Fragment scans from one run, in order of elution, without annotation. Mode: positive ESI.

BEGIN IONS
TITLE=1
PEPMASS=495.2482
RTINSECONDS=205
495.2414 100
437.2352 18
438.2302 7
251.0685 5
345.9777 5
322.1424 5
413.2135 5
END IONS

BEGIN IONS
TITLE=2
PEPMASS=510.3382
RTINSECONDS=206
197.1291 100
169.1346 78
296.1971 70
171.1479 13
198.1308 12
116.0704 10
395.2593 7
72.0829 6
298.2011 6
170.1398 6
238.2030 5
297.2043 5
210.0475 4
86.0963 4
268.1997 4
420.3598 4
386.1773 4
END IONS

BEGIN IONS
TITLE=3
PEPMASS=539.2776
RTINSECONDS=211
539.2697 100
481.2567 15
357.1277 5
441.9422 5
END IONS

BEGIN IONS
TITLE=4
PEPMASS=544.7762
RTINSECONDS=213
535.7606 100
536.2645 37
536.7709 22
133.0843 11
247.1129 7
512.7494 6
264.8929 5
END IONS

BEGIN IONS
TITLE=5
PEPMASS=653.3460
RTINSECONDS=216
653.3392 100
622.0198 6
116.0710 6
349.1891 5
END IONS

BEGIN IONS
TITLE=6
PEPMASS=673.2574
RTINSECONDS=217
203.0530 100
629.2587 31
493.1870 26
449.1932 20
511.1984 17
630.2639 15
494.1857 12
415.1722 8
468.2066 6
450.1938 5
204.0530 5
158.9933 4
525.1656 4
512.1935 4
631.2603 4
655.2531 4
427.2203 4
205.0549 4
451.2000 3
421.2033 3
599.2413 3
END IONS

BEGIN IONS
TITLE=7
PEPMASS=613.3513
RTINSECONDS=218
287.0511 100
288.0576 34
592.3817 32
353.1867 30
83.0629 21
101.0737 18
126.0918 18
END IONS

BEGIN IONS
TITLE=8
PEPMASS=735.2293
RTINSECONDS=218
587.1818 100
588.1786 33
543.1909 31
569.1689 31
158.9947 18
689.2144 15
98.9747 12
645.2227 11
177.0031 10
544.1894 10
707.2141 10
630.1981 9
525.1771 8
501.1834 8
219.0153 7
545.2025 7
732.4077 6
589.1864 6
526.1787 6
99.9793 6
471.1763 6
563.1851 6
244.1320 5
590.1738 5
578.2675 5
599.1878 5
690.2332 5
END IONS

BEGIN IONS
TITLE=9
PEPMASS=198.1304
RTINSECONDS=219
91.0539 100
176.9782 24
65.0390 14
140.9596 13
158.9702 12
84.9603 12
122.9500 11
74.9314 10
194.9924 9
138.9641 8
92.0572 8
72.9365 7
156.9733 5
118.9288 4
114.9553 4
168.9630 4
134.9418 4
150.9544 4
79.0548 4
177.9761 4
71.9523 3
174.9762 3
56.9635 3
END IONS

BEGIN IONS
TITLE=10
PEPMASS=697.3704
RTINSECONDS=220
697.3634 100
226.9533 4
169.1356 3
288.9182 3
614.6506 3
END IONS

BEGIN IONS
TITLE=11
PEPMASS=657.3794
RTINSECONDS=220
334.6478 100
END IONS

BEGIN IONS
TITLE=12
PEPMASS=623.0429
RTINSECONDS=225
540.0051 100
477.9891 37
558.0148 29
475.9884 21
455.9872 21
393.9711 13
413.9763 12
541.0099 11
331.9539 11
415.9731 10
478.9788 5
457.9813 5
287.9485 5
351.9594 5
END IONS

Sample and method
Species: Homo sapiens
Acquired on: maXis
Preparation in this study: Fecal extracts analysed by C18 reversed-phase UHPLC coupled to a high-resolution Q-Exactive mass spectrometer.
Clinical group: Crohn's disease
Material: feces
Project: IBD Severity Part 2 Human Samples
